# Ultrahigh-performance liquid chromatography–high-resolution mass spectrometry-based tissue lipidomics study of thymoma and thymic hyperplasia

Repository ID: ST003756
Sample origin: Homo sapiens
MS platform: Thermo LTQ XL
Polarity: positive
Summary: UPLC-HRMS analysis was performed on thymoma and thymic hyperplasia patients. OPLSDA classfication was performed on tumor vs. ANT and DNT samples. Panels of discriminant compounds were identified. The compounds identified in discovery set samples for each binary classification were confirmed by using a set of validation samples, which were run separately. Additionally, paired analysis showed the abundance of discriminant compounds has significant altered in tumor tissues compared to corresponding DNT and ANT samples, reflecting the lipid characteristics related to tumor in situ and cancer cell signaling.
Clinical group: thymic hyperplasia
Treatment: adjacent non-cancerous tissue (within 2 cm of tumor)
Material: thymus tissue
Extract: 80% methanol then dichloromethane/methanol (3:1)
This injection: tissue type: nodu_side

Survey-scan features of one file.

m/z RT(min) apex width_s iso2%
759.489 6.94 2.7e4 7 -
808.549 6.94 2.4e4 12 -
808.612 6.94 2.4e4 12 -
808.623 6.94 2.3e4 20 -
909.545 6.94 1.7e4 13 -
887.562 6.96 4.8e4 14 -
904.639 6.96 3.1e4 10 -
785.659 6.96 2.3e4 9 -
810.637 6.96 2.2e4 13 -
758.770 6.96 2.0e4 22 -
904.511 6.96 1.3e4 8 -
760.613 6.97 2.8e4 13 -
758.736 6.97 2.6e4 15 -
782.529 6.97 1.9e4 6 -
904.653 6.97 1.8e4 4 -
758.820 6.97 1.8e4 10 -
810.651 6.97 1.4e4 23 -
122.096 6.97 1.2e4 14 -
758.239 6.97 1.1e4 4 -
796.583 6.99 6.9e4 12 -
758.414 6.99 3.1e4 21 -
759.789 6.99 1.3e4 4 -
808.640 6.99 1.3e4 12 -
758.678 7.00 5.2e4 9 -
760.554 7.00 3.8e4 10 -
199.954 7.00 3.7e4 16 -
810.629 7.00 3.5e4 6 -
810.564 7.00 2.5e4 7 -
1141.908 7.00 2.2e4 15 -
703.557 7.00 1.9e4 23 -
758.942 7.00 1.5e4 6 -
759.186 7.00 1.4e4 6 -
744.555 7.00 1.2e4 12 -
860.615 7.02 5.0e4 13 -
758.359 7.02 1.8e4 4 -
736.514 7.02 1.7e4 12 -
842.520 7.02 1.4e4 8 -
889.570 7.02 1.3e4 13 -
758.711 7.03 3.9e4 21 -
966.281 7.03 1.8e4 16 -
759.731 7.03 1.5e4 13 -
618.422 7.03 1.3e4 16 -
338.332 7.03 1.2e4 15 -
759.649 7.05 2.9e4 4 -
758.801 7.05 2.2e4 12 -
758.253 7.05 1.4e4 8 -
701.577 7.05 1.3e4 10 -
1142.913 7.05 1.2e4 13 -
627.492 7.05 1.1e4 8 -
766.609 7.06 5.6e4 9 -
429.450 7.06 2.2e4 12 -
759.442 7.06 1.5e4 11 -
198.156 7.06 1.4e4 24 -
760.627 7.06 1.4e4 4 -
879.578 7.06 1.1e4 11 -
758.511 7.08 9.6e4 11 -
759.530 7.08 4.6e4 23 -
758.782 7.08 2.2e4 10 -
766.513 7.08 2.1e4 10 -
808.554 7.08 1.7e4 7 -
429.458 7.09 2.2e4 11 -
191.646 7.09 1.3e4 12 -
759.447 7.09 1.3e4 6 -
792.552 7.11 8.6e4 26 14
198.077 7.11 5.6e4 5 -
792.608 7.11 2.9e4 4 -
811.625 7.11 2.4e4 4 -
784.452 7.11 2.0e4 12 -
784.416 7.11 1.7e4 15 -
104.070 7.11 1.3e4 22 -
784.538 7.12 5.9e4 13 -
785.654 7.12 2.8e4 13 -
784.380 7.12 1.5e4 8 -
785.553 7.14 6.4e4 11 -
784.654 7.14 6.0e4 17 16
785.511 7.14 3.4e4 13 -
766.502 7.14 1.7e4 8 -
758.340 7.14 1.4e4 14 -
804.526 7.14 1.2e4 6 -
784.839 7.14 1.2e4 11 -
759.769 7.14 1.1e4 11 -
784.499 7.15 3.3e4 15 -
784.443 7.15 2.6e4 9 -
784.480 7.15 2.5e4 28 -
767.613 7.15 2.4e4 9 -
716.490 7.15 1.8e4 4 -
784.392 7.15 1.5e4 5 -
784.399 7.15 1.4e4 6 -
304.300 7.15 1.3e4 24 -
199.947 7.15 1.2e4 12 -
785.727 7.15 1.1e4 8 -
775.546 7.16 7.4e4 13 -
784.707 7.16 3.4e4 11 -
784.492 7.16 3.3e4 16 -
784.471 7.16 3.3e4 10 -
784.686 7.16 3.0e4 16 -
758.688 7.16 2.8e4 4 -
784.458 7.16 2.1e4 10 -
784.409 7.16 1.9e4 9 -
704.595 7.16 1.5e4 20 -
785.700 7.16 1.2e4 11 -
784.324 7.16 1.2e4 9 -
784.850 7.16 1.2e4 12 -
886.577 7.18 3.8e4 9 -
199.951 7.18 3.5e4 14 -
784.433 7.18 2.1e4 5 -
749.618 7.18 1.3e4 6 -
315.521 7.18 1.2e4 11 -
784.629 7.19 8.6e4 14 -
785.490 7.19 2.0e4 7 -
785.675 7.19 1.4e4 14 -
759.677 7.19 1.4e4 9 -
758.787 7.19 1.2e4 11 -
784.641 7.21 6.4e4 16 -
785.522 7.21 2.7e4 9 -
716.497 7.21 2.1e4 11 -
784.716 7.21 1.7e4 18 -
757.557 7.21 1.2e4 19 -
912.593 7.22 1.3e4 17 -
125.986 7.22 1.1e4 30 -
745.548 7.24 2.0e4 10 -
784.741 7.24 1.6e4 5 -
785.661 7.24 1.5e4 11 -
813.608 7.25 6.0e4 17 -
785.556 7.25 5.5e4 4 -
199.952 7.25 3.4e4 9 -
793.612 7.25 2.5e4 4 -
575.475 7.25 1.8e4 19 -
273.494 7.25 1.8e4 6 -
966.239 7.25 1.5e4 8 -
810.673 7.25 1.5e4 9 -
627.503 7.25 1.2e4 9 -
618.396 7.25 1.2e4 15 -
429.441 7.27 1.9e4 4 -
811.630 7.28 1.4e4 4 -
705.617 7.28 1.1e4 7 -
198.074 7.30 4.1e4 4 -
783.595 7.30 1.8e4 10 -
782.594 7.30 1.6e4 18 -
793.567 7.30 1.4e4 7 -
731.607 7.30 1.4e4 22 -
822.538 7.31 2.3e4 21 -
103.131 7.31 1.8e4 17 -
601.495 7.31 1.7e4 12 -
705.568 7.31 1.3e4 6 -
698.593 7.31 1.3e4 19 -
822.598 7.33 5.5e4 12 17
614.176 7.33 2.3e4 5 -
810.635 7.33 2.3e4 17 -
187.126 7.33 1.3e4 29 -
102.091 7.34 6.3e4 58 -
788.560 7.34 2.7e4 14 -
170.066 7.34 2.3e4 28 -
832.580 7.34 1.8e4 22 -
199.956 7.34 1.6e4 12 -
116.143 7.34 1.3e4 16 -
736.528 7.34 1.3e4 11 -
199.952 7.36 2.9e4 16 -
339.345 7.36 1.6e4 9 -
808.637 7.36 1.4e4 20 -
429.372 7.36 1.1e4 5 -
406.329 7.37 2.7e4 13 -
784.678 7.37 1.4e4 5 -
818.603 7.39 8.1e4 21 -
768.560 7.39 3.0e4 4 -
800.557 7.39 1.4e4 9 -
412.378 7.40 1.1e4 8 -
758.543 7.42 5.6e4 18 -
744.603 7.42 2.2e4 6 -
789.566 7.42 2.1e4 11 -
304.300 7.42 1.8e4 49 -
384.338 7.43 1.6e4 10 -
886.630 7.45 6.4e4 13 -
807.635 7.45 2.8e4 13 -
794.570 7.46 2.6e4 6 -
768.527 7.46 1.9e4 16 -
742.631 7.48 3.0e4 10 -
742.649 7.48 1.4e4 13 -
177.034 7.49 5.5e4 54 -
814.558 7.49 4.5e4 13 -
198.069 7.49 3.7e4 14 -
185.646 7.49 1.7e4 12 -
799.790 7.49 1.5e4 8 -
832.561 7.49 1.2e4 10 -
888.636 7.49 1.1e4 9 -
764.556 7.51 3.4e4 9 -
784.645 7.51 1.8e4 17 -
826.558 7.51 1.3e4 14 -
743.603 7.52 3.4e4 25 -
796.629 7.52 3.1e4 13 -
174.160 7.52 2.9e4 10 -
769.569 7.52 2.5e4 8 -
785.627 7.52 2.4e4 13 -
816.584 7.52 1.6e4 13 -
788.507 7.52 1.6e4 13 -
810.521 7.52 1.6e4 17 -
429.438 7.52 1.5e4 14 -
114.066 7.52 1.5e4 51 -
696.577 7.52 1.4e4 20 -
795.586 7.52 1.3e4 10 -
697.581 7.52 1.3e4 13 -
743.623 7.52 1.2e4 10 -
768.646 7.52 1.2e4 11 -
795.633 7.54 2.5e4 7 -
794.658 7.54 1.8e4 10 -
785.638 7.54 1.2e4 14 -
875.533 7.54 1.2e4 12 -
705.608 7.54 1.2e4 10 -
784.692 7.54 1.1e4 10 -
742.600 7.55 7.8e4 12 -
768.619 7.55 4.4e4 15 49
794.635 7.55 2.8e4 14 -
769.633 7.55 1.4e4 12 -
784.555 7.57 6.2e4 11 -
794.575 7.57 4.0e4 6 -
100.512 7.57 3.6e4 32 -
792.608 7.57 2.8e4 5 -
759.613 7.57 2.0e4 12 -
766.616 7.57 1.3e4 8 -
789.514 7.57 1.3e4 5 -
862.578 7.57 1.3e4 11 -
887.562 7.58 1.2e4 19 -
522.524 7.61 2.5e4 12 -
758.646 7.61 1.5e4 8 -
768.565 7.63 5.4e4 5 -
772.622 7.63 1.7e4 13 -
758.510 7.63 1.5e4 9 -
603.506 7.66 1.6e4 22 -
725.578 7.66 1.2e4 5 -
724.499 7.67 7.6e4 14 -
746.510 7.67 3.1e4 14 -
724.470 7.67 2.6e4 15 -
725.492 7.67 1.6e4 11 -
724.588 7.69 2.9e4 13 -
724.451 7.69 1.9e4 7 -
198.070 7.70 3.8e4 5 -
758.547 7.73 5.2e4 8 -
750.522 7.73 4.8e4 4 -
810.577 7.73 4.5e4 12 -
810.638 7.73 3.4e4 10 -
181.135 7.73 2.0e4 14 -
706.515 7.73 1.9e4 16 -
810.673 7.73 1.2e4 9 -
724.556 7.75 9.7e4 12 -
724.573 7.75 4.7e4 11 -
724.480 7.75 3.5e4 13 -
795.627 7.75 2.9e4 6 -
750.590 7.75 2.0e4 16 -
429.431 7.75 1.7e4 5 -
966.216 7.75 1.3e4 9 -
810.567 7.76 2.5e4 18 -
725.570 7.76 1.9e4 5 -
764.572 7.76 1.8e4 15 -
751.514 7.76 1.8e4 5 -
724.430 7.76 1.4e4 9 -
780.589 7.77 6.1e4 12 -
836.635 7.77 3.2e4 13 -
750.491 7.77 1.4e4 12 -
612.190 7.77 1.4e4 7 -
811.643 7.79 1.2e4 15 -
1046.791 7.80 3.9e4 14 39
930.605 7.80 1.3e4 28 -
765.576 7.80 1.3e4 12 -
744.554 7.82 3.3e4 12 -
904.616 7.82 2.6e4 25 -
607.379 7.82 2.2e4 7 -
736.545 7.82 1.9e4 7 -
844.619 7.82 1.5e4 8 -
732.529 7.82 1.4e4 14 -
704.523 7.82 1.1e4 12 -
582.509 7.83 1.1e5 12 -
754.538 7.83 8.9e4 11 -
744.564 7.83 4.8e4 11 -
658.540 7.83 3.2e4 15 -
683.490 7.83 3.1e4 12 -
773.607 7.83 2.6e4 14 -
199.955 7.83 2.2e4 4 -
228.196 7.83 1.9e4 15 -
724.488 7.83 1.8e4 8 -
701.410 7.83 1.4e4 14 -
810.533 7.83 1.3e4 10 -
495.229 7.83 1.3e4 8 -
676.518 7.83 1.2e4 15 -
782.588 7.85 2.3e4 10 -
429.441 7.85 1.7e4 9 -
685.434 7.85 1.5e4 12 -
1000.787 7.85 1.3e4 12 -
806.606 7.85 1.1e4 12 -
862.630 7.86 6.5e4 20 -
386.353 7.86 2.4e4 50 -
718.531 7.86 1.6e4 12 -
966.241 7.86 1.5e4 6 -
551.299 7.86 1.5e4 12 -
781.555 7.86 1.3e4 16 -
750.601 7.86 1.3e4 15 -
750.610 7.86 1.3e4 12 -
551.312 7.86 1.2e4 6 -
618.394 7.86 1.1e4 7 -
659.544 7.88 1.9e4 14 -
603.438 7.88 1.3e4 11 -
358.368 7.88 1.2e4 23 -
174.160 7.89 3.3e4 25 -
744.625 7.89 2.9e4 13 -
745.566 7.89 1.4e4 19 -
887.562 7.89 1.1e4 21 -
237.092 7.91 8.8e4 57 -
719.607 7.91 6.8e4 12 -
750.510 7.91 2.5e4 10 -
790.566 7.91 1.9e4 14 -
356.352 7.91 1.2e4 25 -
840.576 7.92 2.0e4 21 -
788.564 7.92 1.8e4 10 -
116.143 7.92 1.6e4 19 -
744.645 7.92 1.4e4 10 -
167.013 7.94 5.4e4 17 -
406.329 7.94 3.8e4 13 -
784.563 7.94 2.6e4 13 -
189.102 7.94 2.4e4 22 -
613.480 7.94 2.3e4 5 -
758.614 7.94 1.9e4 9 -
338.342 7.95 5.8e4 51 -
629.453 7.95 2.0e4 8 -
704.560 7.97 3.6e4 12 -
382.331 7.97 1.8e4 50 -
184.073 7.97 1.7e4 11 -
636.556 7.97 1.2e4 8 -
684.555 7.97 1.2e4 11 -
422.303 7.98 2.4e4 14 -
560.500 8.00 3.8e4 5 -
921.857 8.00 1.5e4 5 -
630.458 8.00 1.2e4 7 -
520.508 8.01 6.6e4 8 -
746.532 8.01 3.4e4 12 -
583.577 8.01 2.8e4 8 -
1098.011 8.01 2.1e4 5 -
1076.028 8.01 1.9e4 5 -
794.570 8.01 1.8e4 14 -
576.474 8.01 1.7e4 6 -
794.582 8.01 1.5e4 21 -
125.986 8.01 1.4e4 23 -
918.604 8.01 1.2e4 11 -
768.625 8.03 1.7e4 9 -
745.614 8.04 2.2e4 21 -
198.072 8.06 4.9e4 11 -
770.583 8.06 2.8e4 3 -
705.563 8.06 1.9e4 10 -
747.535 8.06 1.6e4 11 -
734.632 8.07 9.0e4 17 -
429.434 8.07 2.0e4 6 -
734.269 8.07 1.7e4 11 -
735.462 8.07 1.4e4 5 -
618.384 8.07 1.4e4 6 -
756.550 8.09 9.1e4 12 -
772.523 8.09 3.9e4 11 -
734.748 8.09 3.1e4 13 -
1117.911 8.09 2.7e4 11 -
734.381 8.09 2.7e4 11 -
752.573 8.09 2.3e4 9 64
734.840 8.09 2.0e4 11 -
746.061 8.09 1.7e4 5 -
734.970 8.09 1.7e4 10 -
338.330 8.09 1.7e4 11 -
734.248 8.09 1.5e4 7 -
315.503 8.09 1.2e4 5 -
197.992 8.09 1.1e4 6 -
734.685 8.10 4.5e4 14 -
734.425 8.10 4.2e4 10 -
735.502 8.10 3.8e4 12 -
734.395 8.10 3.7e4 10 -
742.594 8.10 3.4e4 17 -
810.619 8.10 3.0e4 5 -
734.364 8.10 2.6e4 9 -
734.372 8.10 2.5e4 11 -
734.402 8.10 2.3e4 11 -
735.455 8.10 2.2e4 11 -
906.593 8.10 2.2e4 21 -
840.561 8.10 2.2e4 12 -
735.678 8.10 2.1e4 7 -
199.946 8.10 1.9e4 8 -
734.280 8.10 1.8e4 11 -
734.943 8.10 1.7e4 8 -
338.333 8.10 1.5e4 10 -
735.035 8.10 1.4e4 8 -
735.076 8.10 1.1e4 5 -
780.589 8.12 6.5e4 14 -
734.322 8.12 2.2e4 11 -
183.770 8.12 2.1e4 11 -
734.348 8.12 1.7e4 6 -
797.624 8.12 1.6e4 8 -
735.027 8.12 1.4e4 9 -
734.261 8.12 1.2e4 11 -
735.274 8.12 1.1e4 5 -
183.645 8.13 6.2e4 15 -
734.856 8.13 2.5e4 14 -
163.128 8.13 2.3e4 7 -
817.566 8.13 2.0e4 16 -
734.299 8.13 1.9e4 8 -
734.220 8.13 1.6e4 8 -
734.304 8.13 1.5e4 5 -
735.154 8.13 1.5e4 11 -
